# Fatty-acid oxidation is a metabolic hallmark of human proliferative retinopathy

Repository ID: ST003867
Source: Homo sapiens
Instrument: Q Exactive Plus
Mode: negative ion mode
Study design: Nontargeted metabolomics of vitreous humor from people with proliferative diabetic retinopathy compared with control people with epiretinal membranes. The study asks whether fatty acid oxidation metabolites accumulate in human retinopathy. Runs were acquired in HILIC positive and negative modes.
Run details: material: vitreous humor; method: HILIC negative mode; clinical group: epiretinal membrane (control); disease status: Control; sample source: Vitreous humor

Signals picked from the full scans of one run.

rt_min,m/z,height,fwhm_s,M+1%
4.14,250.945,1.4e6,7,-
4.14,288.909,1.4e6,10,-
4.14,130.889,1.3e6,10,-
4.14,214.969,1.0e6,7,-
4.14,190.924,9.3e5,7,-
4.14,252.942,5.9e5,7,-
4.14,94.922,4.3e5,6,-
4.14,328.923,2.0e5,8,-
4.14,156.944,1.8e5,6,-
4.14,98.025,1.6e5,4,-
4.15,119.035,1.4e6,2,-
4.15,142.020,1.3e6,1,-
4.15,233.924,7.4e5,9,-
4.15,312.909,4.3e5,7,22
4.15,192.921,3.7e5,6,-
4.15,490.284,2.0e5,8,-
4.15,364.889,2.4e5,7,-
4.15,141.011,2.3e5,6,-
4.15,530.326,2.1e5,12,-
4.16,127.001,1.2e6,2,-
4.16,503.296,1.4e5,4,-
4.17,276.932,1.8e5,8,-
4.17,489.263,1.7e5,2,-
4.17,119.035,1.7e6,1,-
4.17,198.955,2.6e5,9,-
4.17,289.909,2.1e5,6,-
4.17,129.019,6.7e5,2,-
4.17,330.919,3.8e5,9,-
4.17,94.928,3.2e5,4,-
4.17,446.239,2.3e5,10,-
4.17,486.253,1.8e5,12,-
4.17,315.115,1.6e5,2,-
4.18,325.019,1.1e6,9,-
4.18,504.630,1.6e5,5,-
4.18,251.945,1.5e5,6,-
4.18,128.892,1.5e6,3,13
4.18,132.887,6.0e5,8,-
4.18,250.982,2.7e5,5,-
4.18,445.226,2.3e5,9,-
4.18,212.084,2.2e5,4,-
4.18,253.021,2.0e5,10,-
4.18,329.094,2.0e5,2,-
4.19,444.242,6.4e5,14,21
4.19,339.034,6.0e5,11,9
4.19,513.299,5.2e5,14,-
4.19,140.976,2.8e5,1,-
4.19,515.279,1.5e5,7,-
4.19,119.035,1.9e6,3,7
4.19,134.895,1.4e6,1,-
4.19,249.044,5.2e5,7,-
4.19,327.016,3.9e5,12,-
4.19,251.042,2.7e5,5,-
4.19,418.226,2.0e5,12,23
4.19,262.055,1.6e5,2,-
4.20,470.258,7.5e5,11,27
4.20,419.210,3.5e5,11,-
4.20,131.890,2.4e5,7,-
4.20,388.713,2.1e5,2,-
4.20,446.671,1.8e5,4,-
4.20,468.242,2.0e5,10,-
4.21,212.929,7.1e5,8,-
4.21,204.981,4.0e5,7,-
4.21,300.928,2.8e5,3,-
4.21,442.677,2.3e5,4,-
4.21,330.754,2.3e5,6,-
4.21,277.052,2.2e5,6,-
4.21,364.890,2.0e5,1,-
4.21,212.936,1.9e5,2,-
4.21,208.924,1.8e5,2,-
4.21,290.906,1.5e5,1,-
4.21,222.950,1.0e6,5,-
4.21,248.040,9.6e5,6,-
4.21,101.024,8.2e5,3,-
4.21,224.948,5.3e5,4,-
4.21,251.035,3.7e5,7,-
4.21,384.719,2.3e5,6,-
4.21,229.030,2.2e5,7,-
4.21,130.023,1.8e5,1,-
4.21,246.057,1.5e5,2,-
4.21,250.037,2.9e5,5,-
4.21,192.959,2.7e5,6,-
4.21,132.996,1.9e5,2,-
4.22,119.035,1.3e6,2,-
4.22,173.057,5.1e5,4,-
4.22,345.089,3.4e5,5,-
4.22,259.041,2.4e5,6,-
4.22,130.996,2.1e5,4,-
4.22,91.055,1.9e5,3,-
4.22,132.954,1.8e5,4,-
4.22,388.132,2.4e5,5,-
4.22,176.057,2.3e5,4,-
4.22,515.297,2.2e5,6,-
4.22,100.497,2.1e5,3,-
4.22,317.095,2.0e5,5,-
4.22,158.847,1.6e5,8,-
4.22,423.092,1.5e5,4,-
4.23,210.974,6.2e5,7,-
4.23,96.970,5.1e5,3,-
4.23,274.052,4.2e5,5,-
4.23,529.294,2.9e5,7,-
4.23,128.999,2.6e5,5,-
4.23,132.900,1.9e5,2,-
4.23,234.887,1.9e5,3,-
4.23,187.073,1.7e5,1,-
4.23,157.908,1.4e5,2,-
4.23,197.808,1.8e6,4,-
4.23,101.024,1.4e6,2,3
4.23,136.892,1.1e6,3,-
4.23,199.805,8.9e5,4,-
4.23,173.009,8.0e5,5,-
4.23,115.040,7.3e5,6,-
4.23,141.011,7.3e5,3,-
4.23,164.836,7.2e5,9,-
4.23,147.030,4.5e5,3,-
4.23,130.957,4.0e5,5,-
4.23,71.014,4.0e5,4,-
4.23,145.014,3.5e5,5,-
4.23,169.834,3.1e5,2,-
4.23,132.868,3.0e5,6,-
4.23,167.837,2.8e5,3,-
4.23,87.009,2.6e5,10,-
4.23,292.846,2.6e5,2,-
4.23,201.802,2.1e5,3,-
4.23,316.890,2.0e5,3,-
4.23,276.049,1.8e5,4,-
4.23,224.989,1.7e5,3,-
4.23,242.176,1.7e5,2,-
4.23,155.911,1.7e5,2,-
4.23,153.869,1.5e5,1,-
4.24,195.811,1.5e6,4,-
4.24,85.029,1.1e6,2,4
4.24,99.009,9.4e5,3,-
4.24,255.233,5.2e5,164,-
4.24,135.895,4.4e5,3,-
4.24,207.051,3.0e5,2,-
4.24,213.075,2.7e5,4,-
4.24,314.893,2.7e5,2,-
4.24,245.043,2.2e5,4,-
4.24,98.967,1.9e5,3,-
4.24,170.833,1.6e5,2,-
4.24,255.822,8.9e5,4,-
4.24,257.819,7.5e5,4,-
4.24,163.061,2.5e5,2,-
4.24,259.816,2.3e5,3,-
4.24,290.849,1.8e5,3,-
4.24,340.935,1.6e5,3,-
4.24,94.981,7.8e5,3,-
4.24,256.934,3.1e5,3,-
4.24,174.931,2.3e5,3,-
4.24,294.843,1.6e5,1,-
4.24,214.079,1.4e5,4,-
4.25,145.098,7.9e5,1,-
4.25,338.938,3.4e5,3,-
4.25,117.976,3.0e5,6,-
4.25,288.909,1.0e6,1,-
4.25,179.056,8.9e5,6,-
4.25,327.016,4.9e5,1,-
4.25,341.031,3.9e5,1,-
4.25,300.928,3.2e5,1,-
4.25,250.982,1.9e5,1,-
4.25,176.928,1.9e5,3,-
4.25,96.976,1.8e5,1,-
4.26,154.947,1.3e6,1,-
4.26,198.976,7.7e5,5,-
4.26,173.958,6.1e5,1,-
4.26,174.955,4.0e5,1,-
4.26,246.940,3.0e5,1,-
4.26,188.971,3.0e5,2,-
4.26,200.973,2.9e5,5,-
4.26,258.931,2.2e5,4,-
4.26,420.941,1.7e5,2,-
4.26,130.944,1.5e5,2,-
4.26,285.047,9.7e5,1,-
4.26,280.979,9.6e5,4,-
4.26,253.021,7.6e5,2,-
4.26,168.963,5.3e5,1,-
4.26,282.976,3.4e5,4,-
4.26,196.994,3.1e5,1,-
4.26,514.303,2.3e5,2,-
4.27,141.011,1.3e6,3,-
4.27,362.982,7.3e5,4,-
4.27,301.096,6.3e5,2,-
4.27,187.973,4.4e5,2,-
4.27,315.112,3.5e5,1,-
4.27,275.072,2.5e5,3,-
4.27,364.979,2.3e5,4,-
4.27,102.957,5.8e5,7,-
4.27,541.338,3.7e5,4,16
4.27,197.076,3.2e5,6,-
4.27,272.089,2.0e5,1,-
4.27,104.954,1.9e5,6,-
4.27,141.001,1.7e5,1,-
4.27,402.975,1.6e5,2,-
4.28,418.226,2.7e5,3,-
4.28,444.985,2.7e5,3,-
4.28,320.971,2.3e5,3,-
4.28,460.237,1.9e5,3,-
4.28,238.968,1.5e5,3,-
4.28,100.934,5.6e5,19,-
4.28,212.085,2.9e5,8,-
4.28,141.008,2.7e5,3,-
4.28,474.253,2.2e5,2,-
4.28,490.284,1.7e5,2,-
4.28,461.269,1.3e6,3,18
4.28,501.299,6.0e5,3,25
4.28,503.279,5.9e5,3,31
4.28,475.284,4.3e5,3,36
4.28,141.026,4.0e5,16,-
4.28,212.085,3.5e5,7,-
4.28,142.023,2.2e5,21,-
4.28,141.006,2.2e5,2,-
4.28,484.273,1.7e5,2,-
4.28,671.337,1.5e5,1,-
4.28,325.213,1.5e5,2,-
4.29,517.295,4.8e5,4,24
4.29,88.978,1.8e5,4,-
4.29,531.310,1.6e5,2,-
4.30,116.072,3.0e5,40,-
4.30,309.218,2.0e5,2,-
4.30,489.263,1.9e5,3,-
4.30,171.028,8.1e5,15,-
4.30,373.011,5.2e5,13,8
4.30,635.360,3.7e5,3,-
4.30,212.065,3.5e5,11,-
4.30,203.057,3.2e5,4,-
4.30,175.035,2.8e5,4,-
4.30,137.036,1.8e5,6,-
4.30,507.296,1.4e5,2,-
4.31,94.981,1.5e6,6,-
4.31,469.030,1.0e6,14,17
4.31,224.023,7.8e5,15,19
4.31,128.005,5.2e5,21,-
4.31,526.347,4.0e5,11,-
4.31,508.317,3.9e5,13,-
4.31,450.323,3.2e5,11,-
4.31,381.010,2.0e5,7,-
4.31,568.387,1.9e5,4,-
4.31,289.073,1.6e5,4,-
4.31,278.076,1.5e5,2,-
4.31,410.988,1.5e5,7,-
4.32,149.046,8.8e5,5,-
4.32,304.170,1.8e5,2,-
4.32,195.025,1.5e5,2,-
4.32,409.279,1.5e5,2,-
4.32,551.032,3.8e5,13,-
4.32,475.307,3.0e5,12,18
4.32,307.028,1.8e5,3,-
4.33,143.991,1.6e5,4,-
4.33,482.302,3.3e5,13,-
4.33,132.030,2.2e5,3,-
4.33,580.387,2.0e5,2,-
4.33,418.249,1.7e5,3,-
4.34,119.017,1.2e6,7,-
4.34,345.016,9.9e5,13,11
4.34,537.344,9.1e5,29,-
4.34,291.008,8.4e5,14,8
4.34,481.318,4.8e5,27,33
4.34,499.329,4.2e5,12,-
4.34,175.036,3.0e5,3,-
4.34,357.170,2.6e5,8,-
4.34,431.281,2.2e5,25,-
4.34,513.329,2.1e5,4,-
4.34,321.197,1.6e5,2,-
4.34,438.276,1.6e5,3,-
4.34,248.997,1.5e5,2,-
4.34,555.356,1.4e5,2,-
4.34,83.036,1.4e5,3,-
4.34,105.019,1.5e6,1,-
4.34,263.013,1.0e6,23,6
4.34,209.005,8.8e5,19,-
4.34,306.027,7.4e5,14,-
4.34,213.086,6.9e5,7,7
4.34,112.986,5.0e5,24,-
4.34,427.019,5.0e5,13,-
4.34,486.316,4.2e5,13,-
4.34,119.035,4.0e5,6,-
4.34,90.028,3.7e5,11,13
4.34,286.105,3.6e5,8,-
4.34,199.107,3.5e5,7,-
4.34,455.014,2.5e5,7,-
4.34,195.025,2.2e5,1,-
4.34,331.000,1.7e5,5,-
4.34,371.186,1.7e5,3,-
4.35,528.355,1.9e5,2,-
4.35,464.310,1.7e5,4,-
4.35,391.108,1.5e5,2,-
4.35,99.006,1.8e6,2,-
4.35,515.323,1.6e5,2,-
4.35,303.005,1.5e5,2,-
4.36,617.350,3.1e5,27,-
4.36,278.154,2.7e5,28,-
4.36,213.075,2.7e5,5,-
4.36,185.091,1.9e5,3,-
4.36,212.062,1.5e5,2,-
4.37,131.083,9.2e5,8,-
4.37,146.102,4.4e5,7,-
4.37,187.023,2.6e5,4,-
4.37,509.022,2.2e5,7,-
4.37,540.355,1.8e5,3,-
4.37,94.981,1.5e6,3,-
4.37,364.239,7.8e5,28,-
4.37,277.028,3.3e5,21,-
4.37,691.388,2.8e5,8,39
4.37,309.105,2.7e5,4,-
4.37,209.073,2.5e5,29,-
4.37,470.033,1.6e5,3,-
4.38,103.004,1.5e5,1,-
4.38,567.356,1.6e5,2,-
4.38,523.328,3.7e5,25,-
4.38,406.250,3.5e5,11,-
4.38,509.313,2.6e5,11,-
4.38,496.281,1.8e5,7,-
4.39,191.056,1.6e6,5,-
4.39,527.323,2.5e5,4,-
4.39,195.058,1.7e5,2,-
4.39,495.334,1.5e5,5,-
4.39,88.040,1.5e5,1,-
4.40,334.144,2.6e5,10,-
4.40,113.022,1.6e6,1,-
4.40,468.305,2.3e5,27,-
4.40,140.963,2.2e5,18,-
4.41,141.012,1.3e6,6,-
4.41,103.004,5.2e5,6,-
4.42,554.372,6.3e5,28,-
4.42,174.041,4.3e5,7,-
4.42,551.359,3.0e5,27,-
4.42,243.031,2.6e5,18,-
4.42,478.271,1.7e5,6,-
4.42,239.096,1.7e5,2,-
4.42,250.108,2.5e5,12,-
4.42,439.307,2.1e5,9,-
4.42,273.241,1.6e5,5,-
4.42,163.025,9.8e5,5,-
4.42,257.046,7.9e5,29,-
4.42,166.044,4.7e5,5,-
4.42,506.302,1.7e5,1,-
4.42,426.295,1.6e5,3,-
4.42,267.036,1.6e5,4,-
4.43,365.223,6.7e5,28,-
4.43,463.307,6.6e5,28,-
4.43,498.315,3.4e5,27,-
4.43,599.381,3.3e5,12,-
4.43,331.000,1.7e5,2,-
4.43,540.355,1.7e5,2,-
4.43,485.313,1.6e6,29,-
4.43,525.344,1.2e6,27,-
4.43,147.030,2.8e5,6,-
4.43,306.149,2.2e5,22,-
4.43,84.991,1.8e5,7,-
4.43,261.128,1.7e5,8,-
4.43,207.080,1.6e5,5,-
4.44,179.056,1.6e6,6,-
4.44,141.012,1.3e6,7,-
4.44,192.070,7.3e5,29,-
4.44,471.297,6.8e5,22,-
4.44,299.117,6.4e5,29,-
4.44,169.018,3.9e5,22,-
4.44,175.037,3.3e5,2,-
4.44,267.091,3.2e5,30,-
4.44,85.029,3.1e5,4,-
4.44,469.289,2.5e5,26,-
4.44,432.265,2.4e5,28,-
4.44,535.328,2.1e5,12,-
4.44,132.012,1.6e5,2,-
4.44,661.375,1.5e5,1,-
4.44,497.313,1.3e6,27,-
4.44,494.302,1.1e6,29,30
4.44,212.065,3.8e5,18,-
4.44,539.323,2.5e5,4,-
4.44,249.977,2.0e5,6,-
4.44,428.255,1.9e5,1,-
4.44,207.059,1.7e5,9,-
4.45,492.286,3.4e5,28,-
4.45,507.296,2.0e5,2,-
4.45,555.375,1.9e5,6,-
4.45,382.250,1.5e5,4,-
4.45,468.287,1.1e6,29,-
4.45,454.271,3.5e5,22,-
4.45,581.371,3.4e5,13,-
4.45,436.279,1.8e5,2,-
4.46,442.271,2.8e5,28,-
4.46,71.014,1.6e5,6,-
4.46,117.019,1.7e5,5,-
4.47,217.033,8.8e5,5,-
4.47,157.012,6.7e5,6,-
4.47,451.308,3.4e5,28,-
4.47,117.001,3.3e5,27,-
4.47,461.292,2.2e5,6,-
4.47,75.009,7.9e5,6,-
4.47,435.276,4.7e5,28,-
4.48,220.008,1.5e5,3,-
4.48,513.307,2.0e5,12,-
4.48,464.310,1.7e5,2,-
4.49,203.018,2.9e5,6,-
4.49,141.001,2.0e5,2,-
4.50,141.028,2.3e5,1,-
4.50,108.996,9.3e5,18,-
4.51,175.035,3.9e5,7,-
4.51,207.059,1.6e5,5,-
4.51,447.276,1.5e5,2,-
